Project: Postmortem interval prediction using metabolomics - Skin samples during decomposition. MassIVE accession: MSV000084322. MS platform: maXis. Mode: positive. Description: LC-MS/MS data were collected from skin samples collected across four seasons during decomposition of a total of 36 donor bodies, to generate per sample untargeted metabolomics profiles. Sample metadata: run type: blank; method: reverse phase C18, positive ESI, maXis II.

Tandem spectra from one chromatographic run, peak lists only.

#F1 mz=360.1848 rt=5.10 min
143.0189 (10)
163.0238 (10)
163.0797 (100)
164.0351 (4)
164.0540 (11)
178.1264 (10)
315.0128 (10)
327.2527 (3)
343.1323 (12)
357.2379 (3)

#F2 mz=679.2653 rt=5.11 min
243.0519 (9)
310.7649 (5)
326.9377 (3)
330.7663 (6)
335.1418 (8)
337.0147 (13)
337.0580 (9)
337.1088 (71)
337.1483 (4)
338.1091 (27)
350.7376 (6)
365.0708 (5)
365.1270 (100)
366.0713 (6)
366.1344 (28)
367.1402 (9)
377.2097 (4)
395.0890 (6)
478.9966 (7)
532.7964 (4)
563.0249 (6)
613.0482 (5)
644.9727 (3)
661.0352 (3)
663.4385 (5)

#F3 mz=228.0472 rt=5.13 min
86.9058 (4)
149.1287 (10)
158.9758 (17)
209.1620 (7)
211.0908 (8)
213.1490 (5)
223.0554 (8)
228.0449 (100)

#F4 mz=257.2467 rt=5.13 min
103.0758 (100)
118.9648 (24)
196.1463 (73)
235.0373 (58)
237.2277 (51)
241.0561 (63)
242.1231 (52)

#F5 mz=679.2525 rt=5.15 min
159.0968 (3)
268.7964 (6)
312.8751 (2)
312.9688 (5)
337.1003 (48)
338.1128 (13)
340.1897 (3)
355.1842 (4)
364.2795 (3)
365.1341 (100)
365.2645 (5)
366.0739 (5)
366.1460 (20)
367.1380 (5)
376.7160 (4)
396.7241 (7)
400.4645 (4)
418.2492 (5)
430.1643 (2)
476.8533 (6)
534.7393 (6)
568.8977 (3)
620.2032 (4)
620.8602 (4)
635.1438 (4)
637.9454 (6)
653.9821 (4)

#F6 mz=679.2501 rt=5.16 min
80.9473 (5)
213.0445 (5)
215.0125 (3)
239.1361 (5)
254.8269 (4)
315.8464 (4)
332.1423 (3)
335.1892 (4)
337.1064 (54)
338.1003 (14)
345.1511 (7)
364.2844 (6)
364.9984 (4)
365.0667 (8)
365.1331 (100)
365.7505 (2)
366.1346 (12)
367.1322 (5)
417.1912 (4)
420.2589 (3)
429.0974 (4)
483.9904 (3)
533.2444 (3)
552.8058 (2)
562.9454 (3)
625.0481 (4)
628.2542 (4)

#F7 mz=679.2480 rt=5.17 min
143.0666 (6)
208.0198 (4)
239.9131 (5)
274.9886 (4)
335.2139 (5)
336.0238 (3)
337.0599 (10)
337.1028 (49)
337.2382 (4)
338.1017 (12)
339.1147 (3)
339.3026 (2)
365.0781 (9)
365.1377 (100)
365.8150 (2)
366.1434 (30)
367.1399 (3)
372.2822 (3)
387.2108 (5)
389.0906 (3)
455.2276 (3)
510.9466 (2)
563.8750 (3)
578.6019 (5)
596.5190 (3)
624.7885 (3)
643.0446 (6)
676.4585 (2)

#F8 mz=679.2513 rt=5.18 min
218.0890 (6)
278.7524 (7)
320.9465 (9)
332.1176 (7)
335.1854 (7)
337.0275 (5)
337.1078 (77)
338.1049 (24)
341.0392 (4)
364.1319 (7)
364.9676 (5)
365.1332 (100)
366.0751 (4)
366.1033 (3)
366.1413 (21)
367.1560 (6)
369.1917 (6)
448.9935 (5)
558.2959 (5)
562.9183 (4)
567.0204 (4)
584.9519 (5)
633.0172 (6)
639.3599 (4)

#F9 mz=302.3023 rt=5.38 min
225.1790 (18)
269.0748 (5)
284.2855 (19)
300.3215 (32)
302.3033 (100)

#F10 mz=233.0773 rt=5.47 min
136.0147 (22)
210.9293 (25)
215.0296 (14)
233.0734 (100)

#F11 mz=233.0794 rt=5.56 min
231.5903 (4)
233.0740 (100)

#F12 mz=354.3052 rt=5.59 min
76.9983 (24)
112.0773 (21)
117.0480 (16)
125.1121 (24)
127.0953 (25)
131.0913 (13)
169.0918 (22)
240.1439 (14)
251.1832 (12)
266.8127 (21)
311.2764 (10)
313.2962 (21)
314.2845 (20)
331.2480 (37)
331.3124 (100)
332.2471 (13)
332.3163 (74)
333.1807 (13)
349.3190 (13)

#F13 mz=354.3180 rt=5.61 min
97.1002 (24)
99.0626 (20)
107.0606 (17)
111.1130 (25)
117.0796 (21)
131.0837 (14)
139.1508 (14)
147.0849 (9)
148.0629 (6)
224.0684 (23)
229.1974 (11)
247.1815 (15)
267.0678 (21)
285.0091 (14)
295.2751 (23)
313.2833 (58)
314.3002 (10)
331.2208 (10)
331.2570 (31)
331.3020 (100)
331.9962 (7)
332.3068 (67)
334.1430 (6)
349.2329 (9)
349.2813 (12)
349.3224 (18)
352.2530 (12)

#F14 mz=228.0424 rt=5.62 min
111.1199 (11)
126.1379 (15)
153.1239 (8)
203.0312 (9)
209.2041 (12)
211.0819 (8)
219.0638 (10)
221.9046 (13)
228.0418 (100)

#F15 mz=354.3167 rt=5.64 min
94.9885 (14)
95.0123 (9)
107.0431 (14)
117.0676 (12)
131.0640 (4)
131.0900 (12)
233.0706 (6)
235.1443 (9)
255.0065 (6)
271.1219 (10)
273.2271 (9)
298.8027 (7)
313.1095 (7)
313.2170 (11)
313.2916 (24)
331.2276 (24)
331.2942 (100)
331.3798 (10)
332.2443 (3)
332.3086 (22)
333.3105 (9)
349.2131 (3)
349.3249 (7)
354.3166 (65)

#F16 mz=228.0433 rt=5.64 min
165.1272 (11)
209.1011 (8)
209.1861 (12)
211.1740 (9)
228.0432 (100)

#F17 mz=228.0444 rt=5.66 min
126.0627 (17)
167.8993 (17)
171.1438 (17)
180.9346 (17)
183.1630 (9)
209.0951 (4)
228.0414 (100)

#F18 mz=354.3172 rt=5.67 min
117.0720 (22)
121.0765 (14)
131.0941 (10)
167.0151 (12)
204.1874 (8)
229.1072 (7)
253.2830 (9)
265.1479 (8)
267.1918 (8)
287.9128 (11)
307.1806 (7)
313.1860 (14)
313.2909 (22)
314.2919 (14)
316.9160 (10)
329.2797 (5)
330.1886 (8)
331.2530 (39)
331.3050 (93)
332.2502 (6)
332.3110 (43)
333.3005 (26)
335.2368 (15)
336.6811 (10)
348.7783 (11)
349.3038 (15)
352.3186 (9)
354.3224 (100)

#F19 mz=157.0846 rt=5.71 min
157.0431 (9)
157.0639 (19)
157.0866 (100)
157.4377 (5)

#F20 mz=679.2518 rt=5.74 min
105.0409 (6)
164.9286 (8)
207.1022 (8)
244.1360 (6)
291.0217 (6)
310.7617 (8)
331.2191 (8)
337.0310 (8)
337.1031 (92)
338.0325 (6)
338.0615 (5)
338.1202 (5)
339.1586 (3)
361.8067 (2)
365.0425 (4)
365.1317 (100)
365.9743 (3)
366.1007 (8)
366.1377 (35)
367.1445 (6)
386.7265 (3)
396.7175 (6)
396.7526 (4)
413.2590 (5)
468.8882 (5)
535.2557 (5)
544.4791 (7)

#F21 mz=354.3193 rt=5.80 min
89.0430 (12)
93.0410 (11)
99.0669 (11)
113.0281 (8)
113.0475 (10)
120.0595 (7)
121.9596 (8)
127.0982 (17)
149.0892 (10)
161.1072 (10)
181.0896 (13)
191.0879 (9)
219.0264 (8)
222.0569 (8)
239.2252 (9)
243.2124 (10)
296.1984 (7)
296.3051 (9)
313.2906 (46)
315.2887 (14)
331.2645 (29)
331.3056 (100)
332.2681 (13)
332.3041 (21)
349.2539 (7)
349.3171 (16)
352.1464 (7)
354.3149 (71)

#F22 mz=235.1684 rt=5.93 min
151.0991 (100)
179.1144 (68)
212.8587 (92)

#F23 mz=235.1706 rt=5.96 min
215.0517 (17)
219.1915 (11)
233.0772 (11)
235.1720 (100)

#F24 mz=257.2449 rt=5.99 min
80.9472 (17)
85.0986 (26)
181.1512 (15)
205.1623 (27)
233.9616 (25)
237.1441 (23)
238.2233 (20)
257.2489 (100)

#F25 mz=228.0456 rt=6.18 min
227.0989 (15)
227.9785 (12)
228.0471 (100)
228.2753 (5)

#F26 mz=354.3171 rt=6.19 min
75.0260 (7)
95.0091 (5)
95.0232 (9)
113.0172 (6)
131.0941 (10)
147.0816 (9)
148.0813 (5)
154.1017 (5)
177.1167 (6)
197.1786 (5)
250.8080 (5)
295.2395 (8)
295.2863 (5)
296.2901 (4)
312.2727 (5)
313.2895 (13)
315.2881 (5)
316.3075 (7)
329.2984 (5)
331.1904 (4)
331.3021 (80)
331.8013 (5)
332.3075 (43)
333.3016 (12)
349.2632 (6)
349.3116 (12)
350.3071 (5)
354.3197 (100)

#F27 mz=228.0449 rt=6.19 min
163.9521 (100)

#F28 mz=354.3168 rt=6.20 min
95.0135 (3)
96.0238 (4)
97.1047 (4)
103.0577 (6)
117.0524 (3)
131.0906 (5)
135.0862 (4)
147.0742 (6)
167.1769 (4)
169.1976 (3)
245.2379 (3)
261.2256 (4)
304.2884 (4)
313.2589 (7)
313.2974 (8)
314.2693 (4)
314.2899 (6)
315.1676 (4)
329.2330 (3)
331.2291 (7)
331.3018 (93)
332.2888 (10)
332.3099 (14)
333.2974 (4)
334.2228 (5)
349.3137 (13)
350.3244 (3)
354.3172 (100)

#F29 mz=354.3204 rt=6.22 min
75.0250 (6)
83.0898 (5)
95.0129 (8)
97.0487 (5)
97.1041 (9)
107.0595 (5)
111.0591 (4)
111.1077 (6)
113.0744 (4)
131.0691 (5)
131.0943 (4)
135.0837 (5)
149.1052 (5)
151.0856 (6)
155.1324 (7)
196.2054 (5)
215.1854 (11)
295.1821 (5)
313.2109 (4)
313.2959 (15)
314.3061 (7)
329.2791 (5)
331.2137 (4)
331.3020 (96)
332.2997 (23)
349.3170 (7)
350.2780 (4)
354.3210 (100)

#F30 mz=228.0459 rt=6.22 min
186.9529 (100)
200.9764 (60)

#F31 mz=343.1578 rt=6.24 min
105.0388 (13)
163.0767 (100)
164.1516 (3)
169.1029 (10)
265.1938 (8)
326.2508 (8)
327.2759 (7)
341.2517 (8)

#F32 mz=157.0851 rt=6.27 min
115.9375 (10)
157.0859 (100)

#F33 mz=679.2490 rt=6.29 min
333.1178 (3)
336.1196 (3)
337.0290 (9)
337.1089 (37)
338.0610 (3)
338.1105 (25)
339.1004 (3)
339.1717 (2)
365.0431 (4)
365.0760 (13)
365.1346 (100)
366.0823 (4)
366.1352 (18)
367.1398 (6)
369.1880 (2)
381.1946 (4)
511.9370 (4)
542.9350 (4)
637.9857 (2)

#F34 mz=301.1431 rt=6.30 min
141.0832 (100)
190.1095 (53)
258.9612 (55)
259.1318 (71)
283.2714 (62)
299.1719 (77)

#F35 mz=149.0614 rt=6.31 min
90.8875 (8)
105.0304 (15)
149.0608 (100)

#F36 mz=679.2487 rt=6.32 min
170.0841 (2)
258.8032 (3)
316.7548 (4)
337.0450 (2)
337.1045 (58)
338.1057 (14)
340.0975 (2)
340.1220 (3)
364.9147 (3)
365.1326 (100)
366.1360 (21)
368.1136 (3)
475.2141 (2)
505.2958 (2)
562.9161 (3)
580.5671 (4)
641.4311 (2)

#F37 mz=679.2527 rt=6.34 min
229.9967 (3)
263.2100 (4)
280.1396 (3)
314.8686 (3)
326.7502 (2)
337.0099 (4)
337.0438 (3)
337.1033 (58)
338.1031 (16)
339.1017 (3)
353.2801 (7)
365.0279 (7)
365.0462 (9)
365.1378 (100)
365.2764 (2)
366.0266 (3)
366.1444 (20)
367.1124 (5)
367.1498 (3)
368.1166 (2)
493.0577 (2)
503.2654 (3)
533.1691 (3)
676.2975 (3)

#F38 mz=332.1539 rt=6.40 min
105.0352 (23)
122.9855 (9)
138.0109 (6)
148.9731 (4)
149.0287 (9)
149.0618 (100)
150.0630 (27)
151.0432 (8)
151.0556 (8)
151.0944 (7)
155.0216 (9)
212.8946 (4)
218.8382 (4)
223.1263 (6)
239.1046 (7)
253.2521 (6)
275.0084 (6)
291.2722 (4)
293.2365 (12)
307.1552 (5)
307.1870 (5)
309.2108 (6)
313.2912 (7)
314.1981 (8)
315.0664 (7)
316.0787 (5)
330.3173 (6)
332.1530 (7)

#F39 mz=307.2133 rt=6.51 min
111.1142 (18)
173.0145 (21)
207.1177 (9)
229.1590 (14)
239.0991 (11)
249.1936 (11)
305.2078 (12)
305.2660 (17)
307.2139 (100)

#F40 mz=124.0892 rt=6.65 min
124.0604 (15)
124.0907 (100)

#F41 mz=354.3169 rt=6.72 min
79.0210 (4)
85.0483 (3)
95.0162 (7)
99.0668 (7)
101.0369 (3)
117.0685 (9)
123.1075 (3)
127.1011 (4)
131.0933 (9)
147.0833 (5)
173.1333 (3)
196.1571 (3)
245.2392 (3)
255.9917 (4)
273.2243 (3)
295.2853 (5)
303.2710 (3)
313.2929 (27)
314.2882 (4)
315.2838 (3)
331.2041 (3)
331.3018 (100)
332.3054 (18)
333.3011 (6)
349.3133 (16)
350.3078 (7)
351.3071 (3)
354.3182 (99)

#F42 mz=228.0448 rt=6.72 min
83.0794 (9)
183.0668 (7)
228.0462 (100)

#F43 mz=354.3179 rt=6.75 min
79.0297 (2)
95.0144 (3)
100.0276 (2)
101.0433 (5)
107.0546 (3)
111.0858 (2)
114.0800 (4)
123.1087 (3)
131.0669 (3)
131.0856 (7)
132.0771 (2)
135.0888 (3)
136.0733 (2)
147.0849 (3)
245.2310 (2)
257.2343 (2)
309.7969 (2)
313.2892 (18)
329.2471 (3)
331.2309 (7)
331.3004 (100)
332.2303 (3)
332.3085 (26)
333.3043 (11)
345.3261 (3)
349.2883 (10)
350.3141 (3)
354.3197 (93)

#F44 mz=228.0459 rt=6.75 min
121.1043 (20)
208.0340 (9)
228.0483 (100)

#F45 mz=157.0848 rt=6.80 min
156.0875 (8)
156.1399 (9)
157.0872 (100)

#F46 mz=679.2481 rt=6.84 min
111.0407 (3)
252.2578 (2)
309.9557 (3)
310.7692 (3)
334.6834 (3)
336.9715 (2)
337.0191 (3)
337.1085 (55)
337.9917 (2)
338.0850 (5)
338.1112 (7)
339.1184 (2)
353.2872 (5)
365.0394 (5)
365.1364 (100)
366.0931 (2)
366.1402 (15)
366.2608 (2)
367.1255 (3)
367.1740 (3)
559.2466 (3)
677.2338 (2)

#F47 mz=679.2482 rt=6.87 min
273.7916 (3)
331.0905 (3)
336.8943 (2)
336.9972 (3)
337.0519 (7)
337.1013 (53)
338.1068 (8)
339.1250 (5)
348.2595 (2)
349.1422 (2)
349.1808 (2)
353.2785 (3)
365.0199 (2)
365.0648 (5)
365.1354 (100)
366.1396 (23)
367.1021 (2)
367.1463 (5)

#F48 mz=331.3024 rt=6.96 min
149.0573 (100)
150.0629 (33)
161.1078 (22)
217.0809 (23)
245.2260 (9)
299.1018 (13)
303.2413 (5)
307.2315 (10)
313.3014 (14)

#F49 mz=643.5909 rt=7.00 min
152.9964 (7)
153.9663 (6)
155.0229 (7)
170.9870 (11)
171.0103 (32)
172.0121 (10)
173.0171 (6)
197.1080 (6)
252.9924 (7)
269.1134 (7)
301.1775 (11)
308.9854 (8)
337.0614 (6)
338.1034 (8)
351.3079 (7)
353.2888 (7)
365.1295 (7)
373.3029 (8)
391.2386 (7)
391.2971 (41)
392.2448 (7)
394.3130 (7)
407.2714 (7)
407.2976 (12)
437.1982 (6)
488.8466 (7)
523.8140 (6)
643.5878 (100)

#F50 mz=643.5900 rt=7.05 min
121.0198 (15)
136.9748 (13)
137.0117 (20)
153.0015 (27)
154.9881 (25)
155.0320 (12)
170.9771 (10)
171.0150 (54)
197.0656 (11)
217.0789 (10)
256.9499 (11)
337.1193 (13)
365.1409 (20)
373.3046 (12)
383.2437 (12)
390.2873 (16)
391.3048 (100)
392.3212 (11)
403.2526 (17)
407.3051 (13)
408.3105 (11)
411.1298 (11)
413.2674 (12)
415.2582 (13)
527.3228 (10)
626.5818 (9)
634.0190 (9)
643.5887 (94)

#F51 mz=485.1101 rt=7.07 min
265.9755 (11)
297.0623 (12)
301.0715 (14)
356.0549 (11)
367.2683 (18)
374.0954 (10)
432.0864 (11)
465.0798 (12)
483.3377 (11)
485.1137 (100)
